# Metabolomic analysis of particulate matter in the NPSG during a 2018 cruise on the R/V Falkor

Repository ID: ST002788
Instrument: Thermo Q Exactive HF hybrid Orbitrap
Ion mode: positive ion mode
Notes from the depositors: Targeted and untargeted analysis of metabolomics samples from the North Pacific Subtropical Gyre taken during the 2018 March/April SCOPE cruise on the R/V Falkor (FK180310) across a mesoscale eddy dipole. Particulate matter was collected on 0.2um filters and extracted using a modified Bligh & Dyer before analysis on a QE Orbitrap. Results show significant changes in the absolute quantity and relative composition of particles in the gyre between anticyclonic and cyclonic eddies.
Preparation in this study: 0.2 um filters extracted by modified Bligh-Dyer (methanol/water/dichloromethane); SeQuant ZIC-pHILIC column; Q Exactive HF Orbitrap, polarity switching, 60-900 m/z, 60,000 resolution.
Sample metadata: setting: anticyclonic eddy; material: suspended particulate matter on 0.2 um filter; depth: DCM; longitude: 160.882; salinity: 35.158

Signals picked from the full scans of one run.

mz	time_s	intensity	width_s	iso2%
88.076	5	2.4e7	3	-
96.081	5	1.3e7	4	-
118.087	5	8.2e6	3	-
100.076	5	5.9e6	3	-
103.051	5	4.7e6	5	-
89.035	5	4.2e6	3	-
99.056	5	3.3e6	3	-
124.041	5	2.7e6	3	-
86.061	5	2.5e6	4	-
100.040	5	2.3e6	5	-
113.071	5	1.9e6	3	-
75.056	5	1.9e6	3	-
82.066	5	1.8e6	5	-
116.107	5	1.8e6	3	-
112.076	5	1.7e6	3	-
98.061	5	1.5e6	3	-
61.040	5	1.4e6	4	-
84.056	5	1.1e6	5	-
109.076	5	1.0e6	3	-
95.061	5	9.2e5	3	-
81.045	5	7.9e5	4	-
94.066	5	6.1e5	31	-
116.071	5	5.0e5	4	-
84.045	5	4.7e5	3	-
219.048	5	4.6e5	5	-
90.056	5	4.1e5	3	-
213.147	5	3.9e5	4	-
115.123	6	8.0e6	3	-
72.081	6	4.7e6	5	-
114.092	6	4.2e6	4	-
70.066	6	2.8e6	4	-
100.113	6	1.8e6	3	-
98.097	6	1.5e6	4	-
143.154	6	1.2e6	3	-
184.181	6	6.9e5	3	-
158.165	6	6.1e5	3	-
102.034	6	3.5e5	4	-
102.092	6	3.2e5	443	-
74.097	8	8.6e7	3	-
226.180	8	1.2e6	4	-
244.191	8	1.2e6	4	-
228.196	8	5.8e5	6	-
62.982	8	3.4e5	4	-
348.238	8	3.2e5	205	-
139.050	8	3.0e5	6	-
362.254	8	2.7e5	3	-
338.342	8	2.4e6	7	-
119.086	8	1.2e6	7	-
341.104	8	7.8e5	94	-
263.082	8	7.5e5	4	-
306.191	8	7.5e5	296	-
128.954	8	4.9e5	4	-
290.196	8	4.5e5	125	-
89.108	8	3.4e5	5	-
134.071	8	3.3e5	4	-
120.056	8	3.1e5	4	-
120.102	8	2.9e5	3	-
80.050	10	1.3e6	15	-
153.091	10	4.0e5	490	-
141.091	10	3.5e5	478	-
282.279	10	2.7e5	37	-
308.207	10	2.6e5	214	-
296.046	11	6.5e6	102	-
269.035	11	7.7e5	101	-
276.181	11	4.2e5	364	-
294.191	11	4.1e5	120	-
297.050	14	2.7e5	93	-
141.113	16	1.4e6	4	-
101.071	16	5.4e5	4	-
102.067	16	3.8e5	7	-
362.217	44	5.1e5	381	-
408.259	45	3.3e5	121	-
334.222	56	3.8e5	128	-
346.222	56	3.3e5	360	-
420.259	56	2.8e5	379	-
364.233	64	6.0e5	354	-
320.207	64	5.9e5	366	-
352.233	64	5.9e5	122	-
304.175	77	3.7e5	438	-
332.207	77	2.9e5	381	-
350.217	79	4.3e5	366	-
101.071	101	9.5e6	4	-
83.061	101	4.4e6	539	-
87.092	101	3.2e6	4	-
111.092	101	2.5e6	4	-
69.045	101	2.3e6	4	-
98.072	101	2.3e6	4	-
99.056	101	1.6e6	4	-
97.077	101	1.4e6	4	-
89.072	101	1.1e6	5	-
75.056	101	8.8e5	4	-
309.041	101	8.2e5	4	-
140.082	101	7.6e5	4	-
126.066	101	7.4e5	4	-
367.094	101	6.8e5	4	-
129.102	101	6.2e5	4	-
127.087	101	4.6e5	4	-
95.061	101	4.5e5	4	-
81.045	101	4.2e5	4	-
117.103	101	2.9e5	5	-
